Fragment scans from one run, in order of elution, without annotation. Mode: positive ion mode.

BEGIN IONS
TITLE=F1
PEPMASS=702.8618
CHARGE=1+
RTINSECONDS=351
362.925 15
294.939 5
226.951 100
158.964 56
90.976 54
END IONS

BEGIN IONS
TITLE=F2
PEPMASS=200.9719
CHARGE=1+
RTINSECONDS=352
200.973 11
177.956 19
177.008 6
173.991 10
156.982 5
155.974 26
150.975 100
148.977 5
117.959 6
116.143 7
90.977 10
64.978 5
END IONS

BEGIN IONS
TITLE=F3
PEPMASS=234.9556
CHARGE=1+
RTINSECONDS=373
234.955 12
228.961 10
211.940 100
210.951 19
193.929 77
189.044 11
188.924 31
179.106 17
170.944 26
148.883 9
102.970 7
88.953 11
84.960 52
57.070 12
53.979 6
END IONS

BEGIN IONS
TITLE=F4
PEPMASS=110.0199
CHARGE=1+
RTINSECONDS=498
105.003 6
97.010 6
96.009 16
88.004 11
87.004 100
81.070 4
77.999 7
72.937 8
68.998 4
68.943 21
67.935 10
51.940 4
END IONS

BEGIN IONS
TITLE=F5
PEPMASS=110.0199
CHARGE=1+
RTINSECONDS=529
105.003 7
97.010 8
96.009 15
88.004 4
87.004 100
72.937 6
68.943 18
67.935 9
END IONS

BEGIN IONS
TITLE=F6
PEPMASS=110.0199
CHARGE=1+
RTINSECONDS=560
110.020 6
105.004 8
100.024 4
99.013 4
97.010 6
96.009 18
88.005 7
87.004 100
86.007 5
77.999 5
72.938 9
68.952 6
68.943 20
67.935 10
67.055 4
51.941 4
END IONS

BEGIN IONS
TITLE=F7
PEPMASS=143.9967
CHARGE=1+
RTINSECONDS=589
143.997 4
122.019 89
121.966 100
120.981 12
120.023 23
103.956 8
102.970 24
97.008 8
84.960 87
62.929 16
56.965 5
END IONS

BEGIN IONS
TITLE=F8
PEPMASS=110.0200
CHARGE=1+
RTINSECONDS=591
110.020 4
97.009 6
96.009 15
88.004 4
87.004 100
81.070 5
72.937 6
68.943 9
END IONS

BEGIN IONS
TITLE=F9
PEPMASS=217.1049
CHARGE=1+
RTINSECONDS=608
217.105 100
212.951 24
194.942 23
184.957 12
155.070 7
153.937 9
151.938 14
150.984 6
100.925 5
END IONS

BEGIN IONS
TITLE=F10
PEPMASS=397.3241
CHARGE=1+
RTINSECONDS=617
397.326 27
380.316 26
379.314 100
302.333 6
62.982 5
END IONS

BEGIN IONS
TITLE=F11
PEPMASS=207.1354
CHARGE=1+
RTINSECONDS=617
207.135 50
184.002 16
165.991 5
162.008 4
156.990 13
143.996 16
133.974 51
125.986 5
116.972 6
115.964 100
102.970 8
84.960 32
END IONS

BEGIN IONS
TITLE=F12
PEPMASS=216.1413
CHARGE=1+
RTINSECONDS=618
216.141 82
176.146 10
174.954 14
169.949 10
152.963 5
151.937 100
133.927 30
123.024 13
121.028 5
92.900 7
92.053 12
END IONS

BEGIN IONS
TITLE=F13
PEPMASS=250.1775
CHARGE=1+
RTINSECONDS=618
250.177 100
226.953 8
210.020 4
203.939 5
193.084 15
123.081 5
113.060 5
107.085 5
96.002 4
95.085 7
95.011 4
67.054 5
END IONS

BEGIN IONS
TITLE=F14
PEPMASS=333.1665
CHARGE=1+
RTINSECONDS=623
333.167 100
227.756 7
167.994 18
END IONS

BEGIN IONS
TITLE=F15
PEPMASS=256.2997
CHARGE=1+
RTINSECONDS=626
256.301 100
232.274 5
203.182 6
198.026 5
140.068 27
109.102 6
99.903 5
97.101 5
END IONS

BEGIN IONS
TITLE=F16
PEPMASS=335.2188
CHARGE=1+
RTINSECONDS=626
335.219 100
317.209 16
277.140 7
272.094 12
258.106 7
79.008 7
69.045 8
END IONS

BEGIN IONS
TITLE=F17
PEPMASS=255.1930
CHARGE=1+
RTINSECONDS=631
255.193 100
215.146 7
195.138 16
181.084 13
123.041 16
109.101 10
97.101 9
95.085 8
83.085 7
68.899 6
57.070 7
END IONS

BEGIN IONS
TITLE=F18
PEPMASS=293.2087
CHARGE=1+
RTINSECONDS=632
293.209 100
191.136 6
182.993 5
123.117 9
123.081 10
109.101 7
95.086 6
95.071 5
57.070 6
56.949 5
END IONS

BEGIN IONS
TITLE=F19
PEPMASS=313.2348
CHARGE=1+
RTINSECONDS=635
313.235 100
290.914 5
234.074 4
215.264 5
205.184 5
188.932 5
173.843 4
131.932 5
123.042 6
121.924 4
115.863 4
113.060 7
109.101 5
95.086 5
83.086 5
76.039 4
67.054 6
57.070 8
END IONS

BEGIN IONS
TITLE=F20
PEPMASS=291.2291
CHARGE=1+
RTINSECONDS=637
291.228 100
181.175 4
173.011 6
171.014 8
169.085 4
123.080 4
109.101 11
95.085 6
81.070 4
57.070 7
END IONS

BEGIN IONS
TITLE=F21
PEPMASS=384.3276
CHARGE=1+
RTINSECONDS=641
384.329 100
353.277 4
237.111 3
127.956 5
123.042 3
92.123 3
92.053 13
87.060 3
57.070 3
52.035 2
END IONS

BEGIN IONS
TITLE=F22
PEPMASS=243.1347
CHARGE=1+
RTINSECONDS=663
243.136 34
226.109 5
221.123 6
220.119 69
216.124 7
205.984 5
202.108 100
179.093 34
161.082 80
135.031 5
119.042 5
93.127 5
66.912 5
END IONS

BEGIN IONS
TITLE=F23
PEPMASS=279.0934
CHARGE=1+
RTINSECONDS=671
279.093 47
219.057 10
167.033 5
149.023 100
135.116 4
57.070 4
END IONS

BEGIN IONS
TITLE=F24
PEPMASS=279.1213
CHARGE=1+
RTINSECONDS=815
279.121 20
219.057 9
179.851 4
167.034 5
149.023 100
85.081 4
71.086 6
END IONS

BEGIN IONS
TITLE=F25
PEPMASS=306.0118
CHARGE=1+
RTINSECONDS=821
306.011 20
282.996 100
282.043 6
202.974 5
90.976 6
END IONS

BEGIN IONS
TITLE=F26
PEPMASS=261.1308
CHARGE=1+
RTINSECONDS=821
261.130 100
149.023 12
142.081 3
58.065 3
END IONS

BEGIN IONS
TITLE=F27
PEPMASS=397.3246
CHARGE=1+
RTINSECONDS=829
397.325 46
380.316 14
379.314 100
321.325 4
END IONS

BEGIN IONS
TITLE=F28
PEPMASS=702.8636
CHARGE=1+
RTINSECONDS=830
362.926 14
294.939 5
226.951 100
158.964 54
90.977 47
END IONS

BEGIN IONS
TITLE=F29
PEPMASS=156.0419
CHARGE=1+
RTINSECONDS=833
156.042 25
133.974 28
132.976 6
131.974 58
115.964 63
114.966 7
113.964 100
108.958 6
92.948 7
90.948 23
74.938 18
73.938 4
72.937 67
END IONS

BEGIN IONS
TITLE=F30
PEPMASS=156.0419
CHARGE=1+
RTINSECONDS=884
156.042 7
133.974 6
132.976 6
131.974 63
115.964 13
114.966 7
113.964 100
108.958 6
90.948 22
73.938 4
72.937 59
END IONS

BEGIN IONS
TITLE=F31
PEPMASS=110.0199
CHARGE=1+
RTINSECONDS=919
105.004 7
97.010 7
96.009 15
90.948 5
88.004 5
87.004 100
72.938 7
69.943 4
69.934 5
68.943 25
68.935 6
67.935 11
51.941 7
END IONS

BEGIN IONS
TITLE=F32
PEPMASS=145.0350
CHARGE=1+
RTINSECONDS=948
145.035 10
122.019 100
121.966 39
102.970 6
97.008 6
84.960 21
62.929 7
END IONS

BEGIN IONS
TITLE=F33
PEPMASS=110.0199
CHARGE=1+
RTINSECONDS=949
105.003 4
97.009 5
96.009 18
90.948 5
88.004 6
87.004 100
72.937 6
68.943 24
67.935 8
67.054 4
51.940 5
END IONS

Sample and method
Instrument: Q Exactive
Study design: Plasma and cerebrospinal fluid from people with HIV-associated neurocognitive disorder were analysed on a Q Exactive with three different LC columns (C8, C18, polar C18). The design is a column comparison test rather than a biological comparison.
Sample: method: positive mode, C18 column, Q Exactive; run type: blank
Dataset: HIV-Associated Neurocognitive Disorder Column Test
Accession: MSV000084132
